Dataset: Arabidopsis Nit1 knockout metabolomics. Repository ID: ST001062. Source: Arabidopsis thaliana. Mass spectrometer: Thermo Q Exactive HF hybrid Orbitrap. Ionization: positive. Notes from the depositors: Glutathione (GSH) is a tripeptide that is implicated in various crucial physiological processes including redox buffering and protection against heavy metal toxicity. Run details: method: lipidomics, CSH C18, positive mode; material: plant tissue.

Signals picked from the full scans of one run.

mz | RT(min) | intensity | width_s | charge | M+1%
567.4423 | 3.18 | 5.8e5 | 1 | - | -
849.4539 | 3.18 | 4.9e5 | 2 | - | -
258.0979 | 3.19 | 4.6e5 | 169 | - | -
359.3159 | 3.20 | 1.4e6 | 2 | 1 | 23
341.3054 | 3.20 | 5.5e5 | 2 | - | -
803.4931 | 3.20 | 3.4e5 | 2 | - | -
509.3632 | 3.20 | 3.3e5 | 2 | - | -
600.4175 | 3.21 | 3.4e6 | 4 | - | -
828.4939 | 3.21 | 2.7e6 | 2 | 1 | 56
599.4104 | 3.21 | 1.5e6 | 3 | - | -
150.3536 | 3.21 | 1.3e6 | 3 | - | -
150.3575 | 3.21 | 8.1e5 | 3 | - | -
833.4492 | 3.21 | 6.9e5 | 2 | - | -
855.4308 | 3.21 | 5.7e5 | 2 | 1 | 43
150.6044 | 3.21 | 5.2e5 | 3 | - | -
921.6402 | 3.21 | 5.2e5 | 2 | - | -
981.7159 | 3.21 | 4.3e5 | 2 | - | -
214.1056 | 3.21 | 4.1e5 | 3 | - | -
385.3105 | 3.21 | 3.7e5 | 2 | - | -
760.4786 | 3.21 | 3.5e5 | 2 | - | -
150.6082 | 3.21 | 3.5e5 | 2 | - | -
741.4569 | 3.21 | 3.4e5 | 2 | - | -
310.3108 | 3.21 | 2.8e6 | 3 | 1 | 24
813.5488 | 3.21 | 9.5e5 | 4 | 1 | 51
688.4535 | 3.21 | 8.9e5 | 2 | - | -
491.3524 | 3.21 | 8.5e5 | 3 | 1 | 46
951.5661 | 3.21 | 6.7e5 | 2 | - | -
228.1051 | 3.21 | 4.0e5 | 44 | - | -
666.4716 | 3.22 | 2.7e6 | 2 | 1 | 33
780.5266 | 3.22 | 2.3e6 | 4 | 1 | 47
722.4767 | 3.22 | 1.5e6 | 2 | 1 | 38
413.2667 | 3.22 | 1.3e6 | 5 | 1 | 33
478.3898 | 3.22 | 7.4e5 | 6 | 1 | 38
818.5299 | 3.22 | 6.5e5 | 3 | 1 | 49
816.5168 | 3.22 | 3.6e5 | 3 | 1 | 39
301.1412 | 3.23 | 2.4e6 | 3 | 1 | 15
436.3424 | 3.23 | 1.4e6 | 4 | 1 | 24
410.7785 | 3.23 | 3.5e5 | 4 | - | -
852.5381 | 3.23 | 3.5e5 | 3 | - | -
754.4667 | 3.23 | 3.2e5 | 3 | - | -
830.5549 | 3.24 | 3.6e6 | 2 | 1 | 42
806.4563 | 3.24 | 1.6e6 | 2 | 1 | 45
975.5659 | 3.24 | 1.3e6 | 2 | 1 | 51
565.4044 | 3.24 | 8.8e5 | 4 | 1 | 47
366.2642 | 3.24 | 8.6e5 | 8 | 1 | 31
209.0811 | 3.24 | 5.3e5 | 3 | - | -
801.4535 | 3.24 | 4.6e5 | 3 | - | -
191.0705 | 3.24 | 3.4e5 | 3 | - | -
181.1224 | 3.24 | 2.1e6 | 4 | 1 | 14
190.6195 | 3.24 | 1.4e6 | 2 | - | -
190.6251 | 3.24 | 9.5e5 | 2 | - | -
811.4970 | 3.24 | 9.5e5 | 2 | 1 | 55
527.3372 | 3.24 | 7.9e5 | 4 | 1 | 28
190.8703 | 3.24 | 6.3e5 | 2 | - | -
190.8758 | 3.24 | 4.4e5 | 2 | - | -
1078.9008 | 3.24 | 4.3e5 | 2 | 3 | 190
812.5444 | 3.25 | 2.5e6 | 4 | - | -
829.5088 | 3.25 | 1.7e6 | 2 | 1 | 48
786.5287 | 3.25 | 8.9e5 | 3 | 1 | 47
1077.2432 | 3.25 | 8.3e5 | 2 | 3 | 192
783.4673 | 3.25 | 5.6e5 | 2 | - | -
781.4662 | 3.26 | 6.7e5 | 2 | 2 | 108
801.5772 | 3.26 | 5.3e5 | 3 | 1 | 60
212.0745 | 3.26 | 3.8e5 | 6 | - | -
821.5530 | 3.26 | 3.6e5 | 8 | - | -
824.5528 | 3.26 | 3.2e6 | 2 | 1 | 62
611.4675 | 3.26 | 2.4e6 | 3 | 1 | 48
808.5577 | 3.26 | 2.0e6 | 3 | 1 | 53
489.3134 | 3.26 | 1.6e6 | 2 | 1 | 33
506.3391 | 3.26 | 6.9e5 | 2 | - | -
970.6109 | 3.26 | 6.5e5 | 4 | - | -
393.2787 | 3.26 | 6.0e5 | 5 | - | -
579.8774 | 3.26 | 5.5e5 | 2 | 2 | 115
549.4555 | 3.26 | 5.1e5 | 2 | 2 | 63
692.4874 | 3.26 | 4.3e5 | 2 | - | -
267.2685 | 3.27 | 3.9e6 | 2 | 1 | 23
557.4435 | 3.27 | 2.3e6 | 2 | 2 | 62
736.5979 | 3.27 | 1.4e6 | 2 | 2 | 95
773.5198 | 3.27 | 1.2e6 | 3 | 1 | 46
431.3887 | 3.27 | 1.0e6 | 2 | 1 | 31
365.3238 | 3.27 | 9.2e5 | 3 | - | -
285.2793 | 3.27 | 8.6e5 | 2 | - | -
791.5502 | 3.27 | 8.0e5 | 2 | 1 | 37
770.4970 | 3.27 | 6.7e5 | 2 | 1 | 59
754.5011 | 3.27 | 6.0e5 | 2 | 1 | 48
249.2579 | 3.27 | 5.5e5 | 2 | - | -
752.4871 | 3.27 | 5.3e5 | 3 | - | -
304.2111 | 3.27 | 4.7e5 | 4 | - | -
660.4611 | 3.28 | 1.6e6 | 2 | 1 | 40
723.6335 | 3.28 | 5.3e5 | 2 | - | -
776.5084 | 3.29 | 2.8e6 | 2 | 1 | 52
786.4858 | 3.29 | 2.4e6 | 2 | 1 | 56
624.4108 | 3.29 | 9.8e5 | 2 | - | -
140.0684 | 3.29 | 8.2e5 | 3 | - | -
1055.3360 | 3.29 | 4.4e5 | 2 | 2 | 64
758.4734 | 3.29 | 2.3e6 | 2 | 1 | 51
335.2585 | 3.29 | 1.6e6 | 2 | - | -
304.2638 | 3.29 | 1.2e6 | 2 | - | -
790.5590 | 3.29 | 1.1e6 | 2 | - | -
156.1133 | 3.29 | 1.1e6 | 105 | - | -
744.5183 | 3.29 | 8.3e5 | 1 | - | -
420.2899 | 3.29 | 6.7e5 | 2 | - | -
820.5500 | 3.29 | 5.9e5 | 9 | - | -
753.5196 | 3.29 | 5.2e5 | 1 | - | -
214.0348 | 3.29 | 4.8e5 | 2 | - | -
770.5350 | 3.29 | 4.6e5 | 5 | 1 | 49
848.5805 | 3.29 | 4.1e5 | 5 | 1 | 67
846.5650 | 3.29 | 3.4e5 | 3 | 1 | 35
567.4204 | 3.30 | 2.6e6 | 2 | 1 | 58
806.5412 | 3.30 | 1.6e6 | 3 | 1 | 53
810.4899 | 3.30 | 1.2e6 | 2 | - | -
798.5655 | 3.30 | 1.1e6 | 3 | 1 | 63
804.5424 | 3.30 | 5.7e5 | 2 | - | -
511.2560 | 3.30 | 3.7e5 | 2 | - | -
165.1276 | 3.30 | 3.3e5 | 2 | - | -
1066.2373 | 3.30 | 3.7e6 | 2 | 3 | 180
1072.2468 | 3.30 | 1.7e6 | 2 | - | -
336.3264 | 3.30 | 1.3e6 | 2 | - | -
856.5708 | 3.30 | 7.0e5 | 4 | 1 | 61
449.2857 | 3.30 | 6.6e5 | 2 | - | -
262.2531 | 3.30 | 6.0e5 | 2 | - | -
781.4621 | 3.30 | 3.8e5 | 2 | - | -
627.4630 | 3.30 | 3.4e5 | 2 | - | -
419.2948 | 3.31 | 6.8e5 | 2 | - | -
1073.9002 | 3.31 | 6.7e5 | 2 | - | -
427.7813 | 3.31 | 6.0e5 | 2 | - | -
756.4818 | 3.31 | 4.9e5 | 2 | - | -
1074.2339 | 3.31 | 3.9e5 | 2 | - | -
568.3801 | 3.31 | 3.9e5 | 3 | 1 | 44
131.1627 | 3.32 | 9.3e5 | 2 | - | -
353.2480 | 3.32 | 5.2e5 | 3 | - | -
441.7970 | 3.33 | 4.9e5 | 3 | 2 | 76
628.1957 | 3.34 | 1.5e6 | 2 | 1 | 48
788.5445 | 3.34 | 1.7e6 | 2 | 1 | 47
815.5276 | 3.34 | 7.2e5 | 3 | 1 | 50
730.4674 | 3.34 | 4.8e5 | 2 | 1 | 32
882.5869 | 3.34 | 4.6e5 | 2 | - | -
664.4559 | 3.35 | 7.7e5 | 2 | 1 | 34
826.5237 | 3.35 | 5.2e5 | 2 | 1 | 47
577.4479 | 3.35 | 3.3e5 | 3 | 2 | 95
312.3265 | 3.36 | 6.8e5 | 2 | - | -
324.2173 | 3.37 | 3.3e6 | 8 | 1 | 21
131.1625 | 3.37 | 1.0e6 | 4 | 1 | 4
814.5219 | 3.37 | 9.3e5 | 2 | - | -
1007.5560 | 3.37 | 6.9e5 | 2 | 1 | 57
1002.6006 | 3.37 | 4.2e5 | 2 | 1 | 53
502.4106 | 3.37 | 3.3e5 | 3 | - | -
413.3413 | 3.37 | 3.2e5 | 2 | - | -
401.3418 | 3.37 | 6.8e5 | 3 | 1 | 31
420.7734 | 3.37 | 3.9e5 | 4 | 2 | 54
507.3664 | 3.37 | 3.9e5 | 3 | 1 | 47
226.9515 | 3.37 | 3.3e5 | 7 | - | -
214.1020 | 3.38 | 1.1e6 | 34 | - | -
214.0993 | 3.38 | 9.9e5 | 7 | - | -
686.4761 | 3.39 | 3.9e5 | 2 | 1 | 38
469.3658 | 3.39 | 3.6e5 | 2 | - | -
652.4795 | 3.40 | 1.3e6 | 2 | 1 | 38
657.4348 | 3.40 | 6.8e5 | 2 | 1 | 45
765.4558 | 3.40 | 1.6e6 | 3 | 1 | 54
788.5441 | 3.40 | 1.5e6 | 2 | 1 | 50
746.4984 | 3.40 | 6.2e5 | 2 | 1 | 41
760.5008 | 3.40 | 6.1e5 | 3 | 1 | 51
840.5399 | 3.40 | 4.4e5 | 4 | 1 | 55
815.5635 | 3.40 | 3.3e5 | 3 | 1 | 38
583.4155 | 3.41 | 1.0e6 | 4 | - | -
776.5088 | 3.41 | 5.6e5 | 2 | 1 | 48
214.0743 | 3.41 | 4.5e5 | 8 | - | -
681.4935 | 3.41 | 3.7e5 | 2 | - | -
419.7655 | 3.41 | 3.5e5 | 2 | - | -
214.0803 | 3.42 | 1.3e6 | 9 | - | -
830.5109 | 3.42 | 9.6e5 | 2 | 1 | 56
846.5139 | 3.42 | 7.1e5 | 2 | 1 | 47
569.4581 | 3.42 | 5.0e5 | 3 | - | -
851.4695 | 3.42 | 5.0e5 | 2 | 1 | 45
772.5498 | 3.43 | 3.4e6 | 2 | 1 | 44
678.4947 | 3.43 | 1.3e6 | 2 | 1 | 47
659.4823 | 3.43 | 4.4e5 | 2 | 2 | 60
146.0636 | 3.43 | 3.7e5 | 11 | - | -
795.5360 | 3.43 | 3.7e5 | 1 | - | -
308.2075 | 3.43 | 3.4e5 | 14 | - | -
462.3438 | 3.43 | 3.4e5 | 2 | - | -
587.4669 | 3.44 | 1.8e6 | 2 | 1 | 44
605.4786 | 3.44 | 1.3e6 | 2 | - | -
730.4670 | 3.44 | 8.8e5 | 2 | - | -
767.5307 | 3.44 | 7.5e5 | 2 | - | -
335.2584 | 3.44 | 4.9e5 | 2 | - | -
447.3475 | 3.44 | 4.2e5 | 4 | - | -
157.1013 | 3.44 | 3.7e5 | 3 | - | -
363.2686 | 3.44 | 3.2e5 | 3 | - | -
459.3623 | 3.45 | 3.6e6 | 2 | 1 | 43
796.5494 | 3.45 | 3.5e6 | 3 | 1 | 54
137.8570 | 3.45 | 3.1e6 | 2 | - | -
345.2580 | 3.45 | 3.0e6 | 2 | 1 | 34
307.2424 | 3.45 | 2.7e6 | 3 | 1 | 20
167.0340 | 3.45 | 2.7e6 | 2 | - | -
549.4107 | 3.45 | 2.4e6 | 3 | - | -
429.3159 | 3.45 | 1.9e6 | 2 | 1 | 29
121.0285 | 3.45 | 1.9e6 | 2 | - | -
627.4777 | 3.45 | 1.8e6 | 2 | 1 | 41
138.1043 | 3.45 | 1.8e6 | 2 | - | -
261.1487 | 3.45 | 1.6e6 | 2 | - | -
550.4131 | 3.45 | 1.5e6 | 2 | - | -
175.1483 | 3.45 | 1.5e6 | 2 | - | -
1119.8543 | 3.45 | 1.4e6 | 2 | - | -
138.1078 | 3.45 | 1.2e6 | 2 | - | -
471.3625 | 3.45 | 1.0e6 | 3 | - | -
193.1589 | 3.45 | 9.4e5 | 2 | - | -
321.2577 | 3.45 | 9.2e5 | 2 | - | -
489.3740 | 3.45 | 8.6e5 | 2 | - | -
128.0621 | 3.45 | 8.0e5 | 3 | - | -
145.1013 | 3.45 | 7.9e5 | 2 | - | -
333.2578 | 3.45 | 7.8e5 | 2 | - | -
267.2110 | 3.45 | 7.4e5 | 3 | - | -
219.1744 | 3.45 | 6.8e5 | 2 | - | -
133.1012 | 3.45 | 5.9e5 | 3 | - | -
411.3049 | 3.45 | 5.8e5 | 3 | - | -
135.1168 | 3.45 | 5.7e5 | 2 | - | -
141.0699 | 3.45 | 5.5e5 | 2 | - | -
450.3582 | 3.45 | 5.4e5 | 3 | - | -
180.1596 | 3.45 | 4.3e5 | 4 | - | -
595.4155 | 3.45 | 3.5e5 | 2 | - | -
138.3553 | 3.45 | 3.5e5 | 2 | - | -
492.4049 | 3.46 | 2.9e6 | 2 | 1 | 36
875.6310 | 3.46 | 1.9e6 | 3 | 2 | 128
209.0810 | 3.46 | 1.5e6 | 2 | - | -
435.3215 | 3.46 | 1.4e6 | 3 | 1 | 30
464.3732 | 3.46 | 1.2e6 | 2 | 1 | 19
191.0705 | 3.46 | 1.1e6 | 2 | - | -
803.5437 | 3.46 | 7.6e5 | 2 | - | -
159.0112 | 3.46 | 7.0e5 | 29 | - | -
206.0896 | 3.46 | 6.6e5 | 35 | - | -
247.1669 | 3.46 | 6.2e5 | 18 | - | -
812.5107 | 3.46 | 5.9e5 | 2 | - | -
429.2406 | 3.46 | 5.8e5 | 2 | - | -
953.5808 | 3.46 | 5.3e5 | 4 | - | -
349.2532 | 3.46 | 5.1e5 | 2 | - | -
459.3224 | 3.46 | 5.0e5 | 2 | - | -
770.5337 | 3.46 | 3.4e6 | 3 | 1 | 44
785.4824 | 3.46 | 7.8e5 | 1 | - | -
187.0577 | 3.46 | 5.3e5 | 34 | - | -
300.1449 | 3.47 | 1.1e6 | 204 | - | -
301.1411 | 3.47 | 7.9e5 | 2 | - | -
787.4975 | 3.47 | 5.8e5 | 3 | - | -
767.4719 | 3.47 | 5.7e5 | 2 | - | -
951.5661 | 3.47 | 4.1e5 | 3 | - | -
815.5261 | 3.47 | 4.0e5 | 2 | - | -
458.4209 | 3.47 | 3.5e6 | 2 | 1 | 30
259.1908 | 3.47 | 2.5e6 | 2 | 1 | 16
456.3692 | 3.47 | 6.9e5 | 2 | - | -
228.1052 | 3.47 | 4.7e5 | 35 | - | -
241.1800 | 3.47 | 4.2e5 | 2 | - | -
354.3370 | 3.47 | 3.3e5 | 2 | - | -
798.5639 | 3.48 | 2.5e6 | 3 | 1 | 52
724.4914 | 3.48 | 6.4e5 | 2 | 1 | 40
614.4929 | 3.48 | 5.9e5 | 2 | - | -
194.1211 | 3.48 | 3.3e5 | 10 | - | -
855.5036 | 3.49 | 3.8e6 | 2 | - | -
861.4806 | 3.49 | 3.7e6 | 3 | 1 | 49
782.5416 | 3.49 | 3.2e6 | 2 | - | -
550.4167 | 3.49 | 1.3e6 | 2 | - | -
762.5175 | 3.49 | 1.3e6 | 2 | 1 | 53
214.1273 | 3.49 | 1.1e6 | 2 | - | -
848.5817 | 3.49 | 1.1e6 | 3 | 1 | 47
377.2842 | 3.49 | 9.6e5 | 3 | 1 | 40
822.5655 | 3.49 | 7.9e5 | 2 | 1 | 39
806.5355 | 3.49 | 7.6e5 | 4 | 1 | 46
884.5561 | 3.49 | 7.2e5 | 2 | 1 | 53
214.1338 | 3.49 | 6.9e5 | 2 | - | -
730.5020 | 3.49 | 6.0e5 | 2 | - | -
816.5376 | 3.49 | 5.9e5 | 4 | - | -
214.3781 | 3.49 | 5.5e5 | 2 | - | -
613.4829 | 3.49 | 5.0e5 | 2 | - | -
214.3845 | 3.49 | 3.5e5 | 2 | - | -
796.5497 | 3.50 | 4.0e6 | 3 | 1 | 39
712.4925 | 3.50 | 1.5e6 | 2 | 1 | 38
754.5026 | 3.50 | 1.3e6 | 2 | 1 | 46
746.4976 | 3.50 | 8.4e5 | 2 | 1 | 35
814.5604 | 3.50 | 8.3e5 | 3 | 1 | 43
181.1224 | 3.50 | 6.5e5 | 3 | - | -
461.3995 | 3.50 | 4.9e5 | 2 | - | -
441.7969 | 3.50 | 4.0e5 | 2 | 2 | 45
824.5804 | 3.50 | 3.4e5 | 3 | - | -
593.4575 | 3.50 | 3.4e6 | 3 | 1 | 44
765.4716 | 3.50 | 1.8e6 | 2 | 1 | 49
774.5652 | 3.50 | 1.6e6 | 3 | - | -
383.3313 | 3.50 | 7.7e5 | 3 | - | -
877.4864 | 3.50 | 6.3e5 | 3 | - | -
447.3267 | 3.50 | 6.0e5 | 2 | - | -
298.3109 | 3.51 | 9.4e5 | 2 | - | -
214.1056 | 3.51 | 4.5e5 | 17 | - | -
417.3156 | 3.51 | 4.3e5 | 2 | - | -
688.5000 | 3.51 | 3.7e5 | 2 | - | -
557.4208 | 3.52 | 2.7e6 | 2 | 1 | 49
337.2741 | 3.52 | 2.5e6 | 2 | 1 | 21
764.5325 | 3.52 | 2.3e6 | 2 | 1 | 44
335.2585 | 3.52 | 2.1e6 | 3 | 1 | 20
832.5714 | 3.52 | 2.1e6 | 2 | 1 | 49
304.2638 | 3.52 | 1.9e6 | 2 | 1 | 19
787.4533 | 3.52 | 1.6e6 | 2 | 1 | 51
755.5357 | 3.52 | 1.5e6 | 2 | 1 | 51
306.2794 | 3.52 | 1.5e6 | 3 | - | -
783.5666 | 3.52 | 1.5e6 | 2 | 1 | 46
720.4981 | 3.52 | 1.1e6 | 3 | 1 | 66
794.5350 | 3.52 | 1.0e6 | 2 | 1 | 43
307.2272 | 3.52 | 5.4e5 | 2 | - | -
427.7814 | 3.52 | 3.9e5 | 2 | - | -
441.3348 | 3.52 | 3.5e5 | 3 | - | -
184.6237 | 3.52 | 3.3e5 | 2 | - | -
437.3059 | 3.53 | 7.0e5 | 2 | - | -
800.5805 | 3.53 | 6.1e5 | 4 | 1 | 48
757.4298 | 3.53 | 4.9e5 | 2 | - | -
415.3575 | 3.53 | 1.4e6 | 3 | 1 | 31
813.5135 | 3.53 | 1.2e6 | 3 | 1 | 52
312.3265 | 3.53 | 7.1e5 | 2 | - | -
214.0731 | 3.53 | 4.3e5 | 7 | - | -
301.1413 | 3.54 | 2.5e6 | 2 | 1 | 16
413.2666 | 3.54 | 1.9e6 | 2 | 1 | 28
368.4256 | 3.54 | 8.8e5 | 2 | - | -
325.2210 | 3.54 | 5.6e5 | 4 | - | -
728.4872 | 3.54 | 5.5e5 | 4 | - | -
479.3739 | 3.55 | 1.0e6 | 2 | 1 | 33
758.4977 | 3.55 | 5.0e5 | 2 | - | -
780.4825 | 3.55 | 4.6e5 | 2 | 1 | 45
664.5113 | 3.55 | 3.8e5 | 2 | - | -
187.6235 | 3.56 | 1.2e6 | 3 | - | -
770.5332 | 3.56 | 9.8e5 | 2 | 1 | 39
409.3792 | 3.56 | 8.5e5 | 2 | 1 | 34
187.6288 | 3.56 | 7.4e5 | 2 | - | -
884.6016 | 3.56 | 7.4e5 | 4 | 1 | 56
187.8743 | 3.56 | 5.5e5 | 2 | - | -
856.6065 | 3.56 | 4.9e5 | 2 | - | -
187.8795 | 3.56 | 3.4e5 | 2 | - | -
954.6160 | 3.56 | 1.5e6 | 3 | 1 | 61
772.5489 | 3.56 | 1.4e6 | 2 | 1 | 40
947.5139 | 3.56 | 1.3e6 | 3 | 1 | 62
232.8806 | 3.56 | 6.9e5 | 3 | - | -
421.3103 | 3.56 | 5.3e5 | 2 | - | -
729.4930 | 3.56 | 4.3e5 | 4 | - | -
441.7965 | 3.56 | 4.0e5 | 3 | 2 | 70
233.1316 | 3.56 | 4.0e5 | 3 | - | -
232.8881 | 3.56 | 3.8e5 | 3 | - | -
231.6420 | 3.57 | 2.2e6 | 2 | 2 | 18
335.2584 | 3.57 | 2.0e6 | 3 | 1 | 25
307.2272 | 3.57 | 1.5e6 | 2 | 1 | 20
231.6494 | 3.57 | 1.4e6 | 2 | - | -
231.8926 | 3.57 | 1.2e6 | 2 | - | -
567.4415 | 3.57 | 1.1e6 | 3 | - | -
953.5979 | 3.57 | 9.0e5 | 2 | - | -
231.9001 | 3.57 | 7.3e5 | 2 | - | -
747.5043 | 3.57 | 6.3e5 | 3 | 1 | 53
400.7759 | 3.57 | 3.7e5 | 3 | - | -
216.0949 | 3.58 | 9.1e5 | 24 | - | -
159.0305 | 3.58 | 8.1e5 | 24 | - | -
219.0478 | 3.58 | 6.9e5 | 24 | - | -
214.0321 | 3.58 | 3.4e5 | 13 | - | -
828.5391 | 3.59 | 1.4e6 | 3 | 1 | 55
408.7735 | 3.59 | 1.1e6 | 3 | 2 | 50
788.5456 | 3.59 | 8.5e5 | 2 | 1 | 41
782.5348 | 3.59 | 6.7e5 | 3 | - | -
935.5522 | 3.59 | 4.6e5 | 3 | - | -
304.2098 | 3.59 | 3.4e5 | 4 | - | -
364.3580 | 3.59 | 1.7e6 | 2 | 1 | 20
494.3844 | 3.59 | 3.8e5 | 3 | 1 | 23
163.1330 | 3.60 | 1.6e6 | 32 | - | -
812.5058 | 3.60 | 1.1e6 | 2 | 1 | 63
585.4303 | 3.60 | 4.6e5 | 4 | - | -
473.3189 | 3.61 | 7.6e5 | 2 | 1 | 36
794.5341 | 3.61 | 7.6e5 | 2 | 1 | 39
962.5405 | 3.61 | 4.1e5 | 3 | 1 | 46
789.4692 | 3.62 | 4.1e6 | 2 | 1 | 46
774.5656 | 3.62 | 3.4e6 | 2 | 1 | 48
597.4136 | 3.62 | 2.2e6 | 3 | 1 | 43
395.3677 | 3.62 | 1.3e6 | 2 | 1 | 31
592.4583 | 3.62 | 1.0e6 | 2 | 1 | 37
567.4207 | 3.62 | 8.8e5 | 3 | - | -
796.5476 | 3.62 | 6.1e5 | 2 | - | -
1171.8364 | 3.62 | 4.6e5 | 2 | 1 | 76
756.5550 | 3.62 | 3.3e5 | 2 | - | -
708.4613 | 3.63 | 2.7e6 | 2 | 1 | 44
845.5035 | 3.63 | 2.6e6 | 2 | 1 | 44
806.5088 | 3.63 | 2.2e6 | 2 | 1 | 46
436.3424 | 3.63 | 2.1e6 | 10 | 1 | 29
840.5469 | 3.63 | 1.6e6 | 2 | 1 | 52
811.4534 | 3.63 | 1.1e6 | 2 | - | -
816.5401 | 3.63 | 1.1e6 | 2 | 1 | 39
694.5034 | 3.63 | 1.0e6 | 2 | 1 | 40
463.3787 | 3.63 | 9.5e5 | 2 | - | -
443.3505 | 3.63 | 7.1e5 | 2 | 1 | 25
385.3469 | 3.63 | 4.9e5 | 2 | 1 | 26
814.5619 | 3.63 | 3.6e5 | 3 | - | -
957.5561 | 3.63 | 3.6e5 | 2 | - | -
808.5508 | 3.63 | 3.3e5 | 2 | - | -
744.5187 | 3.63 | 3.3e5 | 2 | - | -
533.3846 | 3.64 | 5.1e5 | 2 | - | -
730.4431 | 3.64 | 5.0e5 | 2 | 1 | 54
413.2667 | 3.64 | 2.0e6 | 8 | 1 | 28
420.7734 | 3.64 | 5.7e5 | 3 | 2 | 48
301.1413 | 3.65 | 3.1e6 | 5 | 1 | 16
685.4660 | 3.65 | 5.2e5 | 2 | - | -
545.4573 | 3.66 | 1.9e6 | 2 | 1 | 44
